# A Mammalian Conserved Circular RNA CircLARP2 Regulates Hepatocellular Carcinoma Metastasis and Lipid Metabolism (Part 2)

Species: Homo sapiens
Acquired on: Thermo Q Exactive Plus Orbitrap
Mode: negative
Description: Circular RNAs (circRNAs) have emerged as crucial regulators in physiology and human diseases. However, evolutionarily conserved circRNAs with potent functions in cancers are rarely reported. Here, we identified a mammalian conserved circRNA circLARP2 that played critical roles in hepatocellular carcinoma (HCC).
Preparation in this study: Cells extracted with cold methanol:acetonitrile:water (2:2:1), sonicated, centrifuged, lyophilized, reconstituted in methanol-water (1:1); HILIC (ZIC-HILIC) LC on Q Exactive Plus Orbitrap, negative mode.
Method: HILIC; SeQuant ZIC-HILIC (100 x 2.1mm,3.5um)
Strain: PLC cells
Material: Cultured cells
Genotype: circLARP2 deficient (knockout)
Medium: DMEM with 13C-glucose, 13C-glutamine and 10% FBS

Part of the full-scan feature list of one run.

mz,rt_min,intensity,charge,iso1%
312.161,4.78,2.5e5,-,-
321.243,4.78,1.8e5,-,-
269.212,4.80,2.0e5,-,-
313.238,4.80,1.9e5,-,-
310.914,4.80,1.8e5,-,-
114.934,4.81,6.9e5,-,-
365.231,4.81,6.2e5,1,19
433.218,4.81,2.7e5,-,-
363.215,4.81,2.2e5,-,-
592.266,4.81,3.0e5,1,42
118.927,4.82,3.6e5,-,-
595.276,4.82,1.9e5,1,50
609.312,4.83,8.5e5,1,23
606.303,4.83,4.4e5,1,34
677.301,4.83,3.7e5,1,24
674.291,4.83,1.7e5,1,45
550.355,4.83,8.1e5,-,-
148.061,4.83,7.8e5,1,7
548.348,4.83,7.1e5,-,-
547.345,4.83,6.5e5,-,-
546.342,4.83,5.3e5,-,-
555.372,4.83,5.2e5,1,15
481.304,4.83,4.3e5,1,20
545.338,4.83,3.4e5,-,-
544.335,4.83,3.3e5,-,-
478.293,4.83,2.6e5,1,29
627.271,4.83,2.0e5,1,34
745.288,4.83,1.8e5,1,40
656.319,4.84,2.9e5,1,49
337.143,4.84,6.0e5,-,-
659.329,4.84,2.8e5,1,25
339.139,4.84,2.4e5,-,-
531.296,4.84,2.1e5,-,-
384.088,4.85,2.0e5,-,-
656.251,4.85,2.0e5,1,60
401.091,4.85,1.7e5,-,-
436.059,4.85,1.6e5,-,-
578.871,4.86,2.4e5,-,-
615.341,4.87,3.8e5,1,28
612.331,4.87,2.6e5,1,46
485.348,4.87,2.0e5,-,-
118.927,4.89,3.5e5,-,-
460.296,4.89,6.8e5,-,-
462.303,4.89,5.8e5,-,-
465.312,4.89,4.3e5,1,37
521.260,4.89,4.1e5,1,36
459.293,4.89,3.6e5,-,-
635.328,4.89,3.6e5,1,33
632.318,4.89,2.9e5,1,33
550.188,4.89,2.6e5,1,27
586.237,4.89,2.6e5,1,33
703.316,4.89,1.5e5,-,-
114.934,4.90,7.3e5,-,-
518.250,4.90,6.8e5,1,30
463.306,4.90,5.7e5,-,-
461.300,4.90,5.4e5,-,-
458.289,4.90,4.9e5,-,-
464.309,4.90,3.8e5,-,-
456.283,4.90,2.8e5,-,-
529.325,4.90,2.3e5,1,44
526.315,4.90,1.8e5,-,-
589.247,4.90,1.5e5,-,-
507.318,4.90,1.5e5,-,-
571.276,4.90,9.1e5,1,27
636.253,4.90,6.5e5,1,34
600.204,4.90,6.1e5,1,46
639.263,4.90,3.2e5,1,42
303.233,4.90,3.2e5,1,28
603.213,4.90,2.8e5,1,46
772.228,4.90,2.0e5,1,38
707.251,4.90,1.9e5,-,-
457.286,4.90,1.7e5,-,-
704.241,4.91,3.9e5,1,40
558.236,4.91,2.4e5,1,30
535.345,4.91,1.5e5,-,-
297.243,4.92,8.5e5,1,23
118.927,4.92,3.9e5,-,-
592.266,4.93,6.3e5,1,36
595.276,4.93,2.8e5,1,42
624.203,4.93,2.3e5,1,44
363.215,4.93,2.1e5,-,-
660.253,4.93,1.8e5,1,41
467.316,4.95,5.9e5,1,29
132.942,4.96,2.7e5,-,-
118.927,4.96,3.9e5,-,-
656.318,4.96,1.9e5,1,35
614.346,4.96,1.7e5,-,-
544.266,4.96,2.9e5,1,27
659.328,4.97,2.1e5,1,22
223.841,4.97,5.1e5,-,-
330.899,4.98,7.5e5,-,-
158.978,4.98,2.3e5,-,-
134.894,4.98,6.1e5,-,-
299.259,4.99,6.1e5,1,17
118.927,4.99,3.2e5,-,-
284.223,5.00,8.1e5,1,18
292.250,5.00,2.3e5,-,-
294.256,5.00,2.0e5,-,-
271.228,5.00,1.9e5,-,-
290.243,5.00,1.7e5,-,-
